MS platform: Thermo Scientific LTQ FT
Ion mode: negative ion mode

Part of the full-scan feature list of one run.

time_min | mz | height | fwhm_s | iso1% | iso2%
15.16 | 365.019 | 1.2e4 | 67 | - | -
15.16 | 820.292 | 2.3e3 | 10 | - | -
15.24 | 1012.354 | 4.5e3 | 13 | - | -
15.24 | 387.001 | 3.2e3 | 47 | - | -
15.27 | 501.132 | 4.3e3 | 10 | - | -
15.27 | 663.164 | 2.7e3 | 63 | - | -
15.27 | 275.079 | 2.3e3 | 17 | - | -
15.32 | 341.088 | 1.3e4 | 68 | - | -
15.32 | 516.053 | 4.3e3 | 15 | - | -
15.32 | 405.050 | 4.1e3 | 12 | - | -
15.32 | 518.049 | 3.2e3 | 15 | - | -
15.32 | 410.075 | 2.8e3 | 15 | - | -
15.32 | 332.059 | 2.0e3 | 17 | - | -
15.32 | 645.194 | 2.0e3 | 15 | - | -
15.32 | 665.160 | 1.8e3 | 58 | - | -
15.36 | 511.181 | 4.3e3 | 58 | 23 | -
15.36 | 561.058 | 2.3e3 | 63 | - | -
15.48 | 207.051 | 4.9e3 | 61 | - | -
15.48 | 387.094 | 2.2e3 | 51 | - | -
15.48 | 463.147 | 1.9e3 | 15 | - | -
15.52 | 413.167 | 2.9e3 | 15 | - | -
15.52 | 342.092 | 1.9e3 | 36 | - | -
15.61 | 866.297 | 9.1e3 | 13 | 58 | 16
15.61 | 820.291 | 5.7e3 | 13 | - | -
15.61 | 395.193 | 5.5e3 | 13 | - | -
15.61 | 344.118 | 3.8e3 | 18 | - | -
15.61 | 471.173 | 2.6e3 | 26 | - | -
15.61 | 281.124 | 2.6e3 | 13 | - | -
15.70 | 512.099 | 4.5e3 | 13 | - | -
15.74 | 371.099 | 7.3e3 | 69 | - | -
15.74 | 593.174 | 2.1e3 | 16 | - | -
15.79 | 291.135 | 2.3e3 | 15 | - | -
15.83 | 399.100 | 8.4e3 | 15 | - | -
15.83 | 477.162 | 4.7e3 | 61 | - | -
15.83 | 179.056 | 3.4e3 | 51 | - | -
15.83 | 515.142 | 2.9e3 | 56 | - | -
15.87 | 323.135 | 2.9e3 | 50 | - | -
15.91 | 345.120 | 4.1e3 | 15 | - | -
15.91 | 390.178 | 1.9e3 | 50 | - | -
15.95 | 543.194 | 6.0e3 | 15 | 22 | -
15.95 | 285.062 | 6.0e3 | 64 | 15 | -
15.95 | 413.167 | 2.6e3 | 18 | - | -
16.00 | 585.345 | 1.2e4 | 429 | 41 | 10
16.04 | 403.162 | 1.4e4 | 16 | 17 | -
16.04 | 471.150 | 2.2e3 | 16 | - | -
16.04 | 339.130 | 2.2e3 | 16 | - | -
16.04 | 344.118 | 1.8e3 | 21 | - | -
16.08 | 529.158 | 8.6e3 | 13 | 22 | -
16.08 | 451.183 | 3.4e3 | 21 | - | -
16.08 | 850.303 | 2.2e3 | 13 | - | -
16.13 | 436.220 | 1.3e4 | 16 | 20 | -
16.13 | 804.297 | 7.7e3 | 14 | 33 | -
16.13 | 549.220 | 3.5e3 | 19 | 22 | -
16.17 | 405.177 | 6.6e3 | 21 | 20 | -
16.26 | 365.019 | 1.6e4 | 23 | 12 | 5
16.26 | 387.001 | 3.7e3 | 23 | - | -
16.26 | 373.115 | 2.6e3 | 16 | - | -
16.26 | 820.291 | 2.2e3 | 18 | 33 | -
16.39 | 491.142 | 6.1e3 | 15 | 23 | -
16.39 | 527.236 | 2.6e3 | 15 | - | -
16.43 | 411.128 | 4.5e3 | 13 | 16 | -
16.47 | 202.072 | 4.3e3 | 20 | - | -
16.47 | 551.183 | 3.6e3 | 20 | 34 | -
16.47 | 270.060 | 3.5e3 | 20 | - | -
16.47 | 446.021 | 2.4e3 | 22 | - | -
16.47 | 424.039 | 1.9e3 | 20 | - | -
16.52 | 471.149 | 1.1e4 | 15 | 22 | -
16.52 | 623.132 | 6.3e3 | 15 | 25 | 52
16.52 | 606.242 | 4.9e3 | 12 | - | -
16.52 | 444.024 | 3.8e3 | 20 | - | -
16.52 | 645.114 | 3.3e3 | 17 | 25 | -
16.52 | 439.138 | 3.0e3 | 15 | - | -
16.52 | 422.042 | 2.8e3 | 20 | - | -
16.52 | 752.274 | 2.5e3 | 15 | - | -
16.52 | 628.224 | 2.3e3 | 10 | - | -
16.52 | 539.137 | 2.1e3 | 15 | - | -
16.52 | 533.120 | 2.0e3 | 12 | - | -
16.56 | 447.115 | 4.0e3 | 15 | 36 | -
16.72 | 465.175 | 2.3e3 | 16 | - | -
16.72 | 641.140 | 2.2e3 | 10 | - | -
16.76 | 685.146 | 8.6e3 | 14 | 40 | 60
16.76 | 479.170 | 8.0e3 | 14 | 19 | 33
16.76 | 887.396 | 7.4e3 | 9 | 48 | -
16.76 | 579.169 | 6.7e3 | 14 | 29 | -
16.76 | 792.305 | 5.4e3 | 16 | 41 | -
16.76 | 573.152 | 4.8e3 | 12 | 25 | -
16.76 | 501.152 | 4.1e3 | 14 | 24 | 38
16.76 | 909.379 | 3.0e3 | 9 | - | -
16.76 | 623.257 | 2.6e3 | 12 | - | -
16.76 | 525.118 | 2.6e3 | 14 | - | -
16.76 | 527.155 | 2.3e3 | 14 | - | -
16.76 | 539.181 | 2.2e3 | 12 | - | -
16.76 | 523.120 | 2.0e3 | 12 | - | -
16.76 | 814.287 | 1.9e3 | 12 | - | -
16.80 | 785.289 | 5.0e3 | 11 | 40 | -
16.80 | 647.184 | 3.1e3 | 14 | - | -
16.80 | 598.273 | 2.0e3 | 11 | - | -
16.80 | 489.199 | 2.0e3 | 12 | - | -
16.83 | 455.081 | 8.0e3 | 11 | 23 | -
16.83 | 207.051 | 4.6e3 | 317 | - | -
16.83 | 647.284 | 2.6e3 | 14 | - | -
16.83 | 669.267 | 2.3e3 | 9 | - | -
16.87 | 387.094 | 1.3e4 | 11 | 18 | -
16.87 | 561.058 | 1.2e4 | 14 | 25 | 62
16.87 | 409.076 | 6.1e3 | 14 | - | -
16.87 | 690.200 | 5.7e3 | 14 | 34 | -
16.87 | 377.065 | 4.9e3 | 14 | - | -
16.87 | 545.179 | 3.8e3 | 9 | 33 | -
16.87 | 683.185 | 3.2e3 | 9 | - | -
16.87 | 629.046 | 2.5e3 | 11 | - | -
16.87 | 613.167 | 2.1e3 | 12 | - | -
16.95 | 343.104 | 3.0e3 | 22 | - | -
16.95 | 527.236 | 1.9e3 | 22 | - | -
16.99 | 405.177 | 6.2e3 | 16 | - | -
16.99 | 513.022 | 3.5e3 | 20 | - | -
16.99 | 387.130 | 2.1e3 | 18 | - | -
16.99 | 447.188 | 1.9e3 | 14 | - | -
17.03 | 203.083 | 1.4e4 | 18 | 15 | -
17.03 | 423.053 | 1.2e4 | 18 | 20 | 73
17.03 | 635.247 | 1.0e4 | 13 | 28 | -
17.03 | 651.127 | 9.7e3 | 15 | 29 | 53
17.03 | 339.058 | 8.1e3 | 18 | 13 | -
17.03 | 552.193 | 7.4e3 | 18 | 35 | -
17.03 | 333.041 | 6.3e3 | 18 | - | -
17.03 | 817.481 | 5.7e3 | 18 | 46 | -
17.03 | 497.142 | 4.1e3 | 13 | - | -
17.03 | 467.134 | 3.6e3 | 15 | - | -
17.03 | 703.235 | 3.3e3 | 11 | - | -
17.03 | 649.126 | 3.3e3 | 13 | - | -
17.03 | 611.264 | 3.2e3 | 13 | - | -
17.03 | 446.180 | 3.0e3 | 11 | - | -
17.03 | 627.143 | 2.8e3 | 16 | - | -
17.03 | 299.071 | 2.7e3 | 22 | - | -
17.03 | 261.041 | 2.5e3 | 15 | - | -
17.03 | 780.267 | 2.3e3 | 13 | - | -
17.03 | 491.126 | 2.2e3 | 13 | - | -
17.03 | 383.146 | 2.2e3 | 15 | - | -
17.03 | 613.137 | 2.1e3 | 9 | - | -
17.03 | 515.019 | 2.0e3 | 20 | - | -
17.03 | 629.140 | 2.0e3 | 11 | - | -
17.03 | 443.150 | 1.8e3 | 13 | - | -
17.06 | 429.155 | 1.2e4 | 16 | 24 | 50
17.06 | 445.035 | 9.3e3 | 20 | 29 | 60
17.06 | 545.150 | 8.3e3 | 15 | 20 | -
17.06 | 1033.415 | 5.9e3 | 15 | 52 | -
17.06 | 401.029 | 3.7e3 | 15 | - | -
17.06 | 179.056 | 3.3e3 | 93 | - | -
17.06 | 574.176 | 2.8e3 | 20 | - | -
17.06 | 384.079 | 2.8e3 | 498 | - | -
17.06 | 1303.776 | 2.6e3 | 18 | 104 | -
17.06 | 633.246 | 2.3e3 | 11 | - | -
17.06 | 507.005 | 2.1e3 | 18 | - | -
17.10 | 698.217 | 2.1e3 | 71 | - | -
17.10 | 287.044 | 1.9e3 | 15 | - | -
17.13 | 515.141 | 9.1e3 | 13 | 25 | -
17.13 | 321.146 | 3.8e3 | 15 | - | -
17.13 | 529.183 | 3.0e3 | 11 | - | -
17.16 | 549.220 | 7.5e3 | 15 | 29 | -
17.16 | 331.067 | 2.5e3 | 20 | - | -
17.16 | 326.096 | 2.0e3 | 14 | - | -
17.20 | 545.063 | 8.4e3 | 13 | 28 | 69
17.20 | 439.086 | 6.5e3 | 13 | - | -
17.20 | 674.204 | 3.9e3 | 13 | - | -
17.20 | 353.049 | 3.9e3 | 13 | - | -
17.20 | 361.070 | 3.9e3 | 13 | - | -
17.20 | 543.105 | 2.6e3 | 13 | - | -
17.20 | 1321.656 | 2.4e3 | 47 | - | -
17.20 | 527.014 | 2.2e3 | 11 | - | -
17.20 | 649.236 | 2.2e3 | 7 | - | -
17.20 | 611.163 | 2.1e3 | 11 | - | -
17.20 | 634.173 | 2.0e3 | 9 | - | -
17.20 | 565.087 | 2.0e3 | 14 | - | -
17.20 | 836.362 | 1.8e3 | 30 | - | -
17.24 | 391.123 | 4.2e3 | 16 | - | -
17.36 | 418.905 | 2.0e3 | 127 | - | -
17.36 | 401.023 | 1.8e3 | 100 | - | -
17.40 | 390.177 | 4.5e3 | 35 | - | -
17.45 | 436.219 | 1.3e4 | 17 | 18 | -
17.45 | 307.140 | 6.0e3 | 17 | - | -
17.45 | 417.094 | 2.8e3 | 48 | - | -
17.45 | 327.109 | 2.5e3 | 17 | - | -
17.45 | 478.061 | 2.4e3 | 441 | 20 | -
17.45 | 571.073 | 1.9e3 | 108 | - | -
17.45 | 353.146 | 1.8e3 | 15 | - | -
17.49 | 395.193 | 1.1e4 | 17 | 15 | -
17.49 | 219.966 | 3.5e3 | 178 | - | -
17.49 | 373.114 | 3.3e3 | 17 | - | -
17.49 | 425.167 | 2.8e3 | 15 | - | -
17.49 | 463.180 | 2.1e3 | 25 | - | -
17.49 | 569.157 | 2.0e3 | 15 | - | -
17.53 | 405.177 | 4.3e3 | 17 | - | -
17.57 | 416.204 | 6.1e3 | 19 | 17 | -
17.61 | 299.077 | 6.8e3 | 17 | - | -
17.61 | 367.065 | 1.9e3 | 19 | - | -
17.73 | 387.130 | 6.9e3 | 15 | - | -
17.73 | 355.104 | 2.7e3 | 48 | - | -
17.73 | 403.125 | 1.9e3 | 22 | - | -
17.77 | 401.109 | 9.0e3 | 63 | 20 | -
17.77 | 491.141 | 7.4e3 | 17 | 18 | -
17.77 | 556.089 | 2.8e3 | 12 | - | -
17.77 | 322.123 | 2.1e3 | 194 | - | -
17.77 | 409.172 | 2.1e3 | 17 | - | -
17.81 | 447.188 | 4.6e3 | 17 | 23 | -
17.85 | 293.124 | 2.7e3 | 26 | - | -
17.85 | 575.074 | 2.0e3 | 41 | - | -
17.89 | 593.246 | 7.1e3 | 14 | 25 | -
17.89 | 835.358 | 3.3e3 | 379 | - | -
17.89 | 585.205 | 2.1e3 | 12 | - | -
17.93 | 425.167 | 7.5e3 | 16 | 24 | -
17.93 | 341.088 | 6.4e3 | 73 | 16 | -
17.93 | 356.934 | 3.8e3 | 207 | - | -
18.01 | 325.093 | 1.2e4 | 60 | 16 | -
18.01 | 1135.663 | 4.4e3 | 569 | - | -
18.01 | 944.320 | 3.3e3 | 115 | - | -
18.01 | 316.947 | 2.4e3 | 464 | - | -
18.04 | 504.207 | 3.7e3 | 14 | - | -
18.04 | 567.045 | 2.1e3 | 52 | - | -
18.04 | 530.899 | 1.9e3 | 119 | - | -
18.08 | 433.136 | 7.1e3 | 19 | - | -
18.08 | 592.052 | 3.2e3 | 461 | - | -
18.08 | 477.162 | 2.9e3 | 19 | - | -
18.13 | 393.081 | 6.6e3 | 62 | - | -
18.13 | 484.078 | 3.4e3 | 129 | - | -
18.13 | 389.182 | 2.8e3 | 14 | - | -
18.13 | 180.973 | 2.2e3 | 55 | - | -
18.16 | 1148.701 | 3.3e3 | 499 | - | -
18.16 | 1145.624 | 2.0e3 | 55 | - | -
18.20 | 221.963 | 2.4e3 | 447 | - | -
18.24 | 457.193 | 5.1e3 | 14 | - | -
18.24 | 609.134 | 3.1e3 | 62 | - | -
18.24 | 629.119 | 2.6e3 | 60 | - | -
18.24 | 278.918 | 2.6e3 | 484 | - | -
18.24 | 287.953 | 1.9e3 | 410 | - | -
18.28 | 343.104 | 1.4e4 | 16 | 17 | -
18.28 | 820.290 | 5.2e3 | 12 | 38 | -
18.28 | 345.119 | 4.9e3 | 16 | - | -
18.28 | 1136.666 | 3.1e3 | 499 | - | -
18.28 | 563.074 | 3.1e3 | 14 | - | -
18.28 | 411.091 | 3.0e3 | 14 | - | -
18.32 | 833.361 | 4.7e3 | 568 | - | -
18.32 | 1214.683 | 2.8e3 | 131 | - | -
18.32 | 736.277 | 2.3e3 | 52 | - | -
18.36 | 455.154 | 6.9e3 | 69 | - | -
18.36 | 569.077 | 2.4e3 | 169 | - | -
18.40 | 304.113 | 1.9e3 | 127 | - | -
18.40 | 422.925 | 1.9e3 | 121 | - | -
18.40 | 423.143 | 1.8e3 | 62 | - | -
18.44 | 593.247 | 6.5e3 | 17 | 31 | -
18.44 | 607.137 | 4.7e3 | 62 | 34 | -
18.44 | 425.167 | 3.2e3 | 19 | 21 | -
18.44 | 405.177 | 2.3e3 | 17 | - | -
18.44 | 579.195 | 1.9e3 | 12 | - | -
18.48 | 549.220 | 1.1e4 | 15 | 22 | -
18.48 | 447.152 | 8.8e3 | 56 | 21 | -
18.48 | 515.140 | 1.8e3 | 62 | - | -
18.52 | 462.911 | 7.4e3 | 485 | - | -
18.52 | 460.914 | 5.7e3 | 473 | - | -
18.56 | 416.908 | 2.6e3 | 136 | - | -
18.56 | 363.167 | 2.6e3 | 14 | - | -
18.56 | 489.162 | 2.5e3 | 12 | - | -
18.60 | 290.944 | 2.2e3 | 140 | - | -
18.68 | 293.124 | 3.4e3 | 16 | - | -
18.76 | 461.131 | 3.0e3 | 20 | - | -
18.76 | 569.157 | 2.6e3 | 18 | - | -
18.79 | 395.193 | 1.3e4 | 16 | 14 | -
18.79 | 507.136 | 5.0e3 | 18 | - | -
18.83 | 455.098 | 3.9e3 | 13 | - | -
18.93 | 817.208 | 4.8e3 | 11 | - | -
18.93 | 771.203 | 3.2e3 | 9 | 44 | -
18.93 | 475.147 | 2.9e3 | 13 | - | -
18.97 | 634.202 | 2.1e3 | 13 | - | -
19.01 | 575.075 | 1.1e4 | 15 | 26 | 64
19.01 | 469.098 | 8.0e3 | 13 | 14 | -
19.01 | 423.092 | 6.2e3 | 13 | - | -
19.01 | 704.217 | 3.3e3 | 11 | - | -
19.01 | 403.126 | 2.5e3 | 18 | - | -
19.01 | 516.095 | 2.0e3 | 13 | - | -
19.01 | 711.219 | 1.9e3 | 11 | - | -
19.05 | 355.104 | 1.5e4 | 15 | 17 | -
19.05 | 709.202 | 7.1e3 | 13 | 36 | -
19.05 | 391.081 | 4.7e3 | 11 | - | -
19.05 | 423.061 | 4.5e3 | 65 | - | -
19.05 | 643.062 | 2.7e3 | 13 | - | -
19.08 | 593.247 | 8.9e3 | 13 | 24 | -
19.08 | 431.120 | 3.8e3 | 61 | - | -
19.12 | 443.058 | 2.7e3 | 76 | - | -
19.12 | 461.167 | 2.1e3 | 15 | - | -
19.18 | 422.079 | 6.3e3 | 73 | 12 | -
19.18 | 333.119 | 3.5e3 | 14 | - | -
19.18 | 583.205 | 2.5e3 | 44 | 39 | -
19.18 | 529.157 | 2.2e3 | 12 | - | -
19.22 | 435.013 | 2.5e3 | 65 | - | -
19.22 | 637.030 | 1.9e3 | 17 | - | -
19.25 | 939.493 | 3.1e3 | 15 | 62 | -
19.25 | 274.166 | 2.7e3 | 16 | - | -
19.25 | 1155.425 | 2.6e3 | 17 | - | -
19.25 | 505.157 | 2.3e3 | 15 | - | -
19.25 | 409.055 | 2.1e3 | 11 | - | -
19.25 | 763.142 | 1.9e3 | 15 | - | -
19.25 | 657.011 | 1.9e3 | 75 | - | -
19.28 | 701.172 | 1.8e4 | 15 | - | -
19.28 | 674.204 | 1.7e4 | 15 | 37 | -
19.28 | 673.177 | 1.2e4 | 11 | - | -
19.28 | 567.045 | 9.7e3 | 17 | 30 | 76
19.28 | 461.069 | 7.5e3 | 17 | - | -
19.28 | 589.215 | 7.4e3 | 11 | - | -
19.28 | 574.062 | 7.1e3 | 69 | - | -
19.28 | 617.210 | 6.5e3 | 15 | 33 | -
19.28 | 383.052 | 4.5e3 | 15 | - | -
19.28 | 551.034 | 3.2e3 | 73 | - | -
19.28 | 635.034 | 3.2e3 | 15 | - | -
19.28 | 549.056 | 2.9e3 | 17 | - | -
19.28 | 741.164 | 2.9e3 | 11 | - | -
19.28 | 163.040 | 2.8e3 | 15 | - | -
19.28 | 612.224 | 2.6e3 | 17 | - | -
19.28 | 405.019 | 2.6e3 | 15 | - | -
19.28 | 407.017 | 2.5e3 | 15 | - | -
19.28 | 612.289 | 2.5e3 | 10 | - | -
19.28 | 529.056 | 2.2e3 | 15 | - | -
19.28 | 577.052 | 2.2e3 | 76 | - | -
19.28 | 659.221 | 1.9e3 | 13 | - | -
19.28 | 657.204 | 1.9e3 | 8 | - | -
19.31 | 361.070 | 1.1e4 | 17 | 16 | 34
19.31 | 549.220 | 6.2e3 | 13 | 33 | -
19.31 | 455.052 | 5.6e3 | 17 | - | -
19.31 | 483.084 | 5.1e3 | 17 | - | -
19.31 | 696.187 | 4.2e3 | 28 | - | -
19.31 | 400.097 | 3.9e3 | 60 | - | -
19.31 | 377.107 | 3.4e3 | 17 | - | -
19.31 | 687.172 | 3.0e3 | 11 | - | -
19.31 | 485.081 | 2.8e3 | 20 | - | -
19.31 | 523.039 | 2.7e3 | 14 | - | -
19.31 | 389.182 | 2.4e3 | 13 | - | -
19.31 | 677.231 | 2.3e3 | 9 | - | -
19.31 | 347.075 | 2.2e3 | 15 | - | -
19.31 | 706.229 | 1.9e3 | 15 | - | -
19.31 | 769.161 | 1.8e3 | 15 | - | -
19.31 | 1005.292 | 1.8e3 | 14 | - | -
19.34 | 702.199 | 1.4e4 | 77 | 37 | -
19.34 | 351.130 | 8.4e3 | 17 | - | -
19.34 | 725.185 | 2.3e3 | 58 | - | -
19.34 | 651.289 | 1.9e3 | 17 | - | -
19.38 | 191.056 | 1.5e4 | 62 | - | -
19.38 | 735.250 | 7.5e3 | 11 | - | -
19.38 | 727.247 | 4.0e3 | 18 | - | -
19.38 | 415.125 | 2.6e3 | 24 | - | -
19.38 | 667.190 | 2.4e3 | 7 | - | -
19.38 | 433.172 | 2.0e3 | 24 | - | -
19.41 | 575.055 | 1.6e4 | 73 | - | -
19.41 | 411.047 | 5.4e3 | 75 | - | -
19.41 | 415.010 | 2.7e3 | 69 | - | -
19.44 | 729.167 | 9.6e3 | 49 | 38 | -
19.44 | 597.037 | 9.2e3 | 73 | 27 | -
19.44 | 533.152 | 2.8e3 | 58 | - | -
19.44 | 557.051 | 2.1e3 | 75 | - | -
19.44 | 1320.659 | 1.9e3 | 68 | - | -
19.47 | 409.076 | 4.4e3 | 18 | - | -
19.47 | 595.168 | 3.7e3 | 12 | - | -
19.47 | 219.966 | 3.2e3 | 57 | - | -
19.47 | 437.049 | 2.5e3 | 73 | - | -
19.47 | 471.127 | 2.5e3 | 12 | - | -
19.47 | 369.119 | 2.5e3 | 13 | - | -
19.47 | 437.042 | 2.4e3 | 67 | - | -
19.47 | 406.209 | 2.2e3 | 11 | - | -
19.47 | 591.130 | 1.8e3 | 18 | - | -
19.47 | 409.149 | 1.8e3 | 12 | - | -
19.50 | 375.070 | 1.7e4 | 73 | 17 | 7
19.50 | 423.144 | 1.1e4 | 16 | 16 | 32
19.50 | 695.185 | 9.2e3 | 16 | - | -
19.50 | 729.263 | 9.1e3 | 11 | 31 | -
19.50 | 389.065 | 8.3e3 | 69 | - | -
19.50 | 523.142 | 8.0e3 | 16 | - | -
19.50 | 517.125 | 5.7e3 | 18 | - | -
19.50 | 445.125 | 5.5e3 | 18 | - | -
19.50 | 561.058 | 4.1e3 | 11 | - | -
19.50 | 567.231 | 3.5e3 | 9 | - | -
19.50 | 469.091 | 3.1e3 | 19 | - | -
19.50 | 467.093 | 3.0e3 | 16 | - | -
19.50 | 758.260 | 2.9e3 | 16 | 50 | -
19.50 | 391.062 | 2.8e3 | 71 | - | -
19.50 | 447.122 | 2.6e3 | 12 | - | -
19.50 | 563.055 | 2.5e3 | 11 | - | -
19.50 | 831.232 | 2.4e3 | 16 | - | -
19.53 | 629.119 | 1.5e4 | 16 | 30 | 58
19.53 | 736.277 | 1.3e4 | 18 | 44 | -
19.53 | 797.324 | 1.0e4 | 12 | 37 | -
19.53 | 857.310 | 4.5e3 | 10 | 41 | -
19.53 | 433.015 | 2.8e3 | 62 | - | -
19.53 | 585.113 | 2.7e3 | 14 | - | -
19.53 | 697.106 | 2.7e3 | 14 | - | -
19.53 | 215.140 | 2.6e3 | 14 | - | -
19.53 | 439.120 | 2.6e3 | 14 | - | -
19.53 | 603.316 | 2.5e3 | 9 | - | -
19.53 | 483.155 | 2.3e3 | 9 | - | -
19.53 | 569.236 | 2.3e3 | 10 | - | -
19.53 | 413.044 | 2.2e3 | 69 | - | -
19.53 | 449.088 | 2.0e3 | 16 | - | -
19.53 | 825.217 | 1.9e3 | 12 | - | -
19.55 | 401.146 | 1.4e4 | 22 | 17 | -
19.55 | 577.110 | 4.2e3 | 14 | - | -
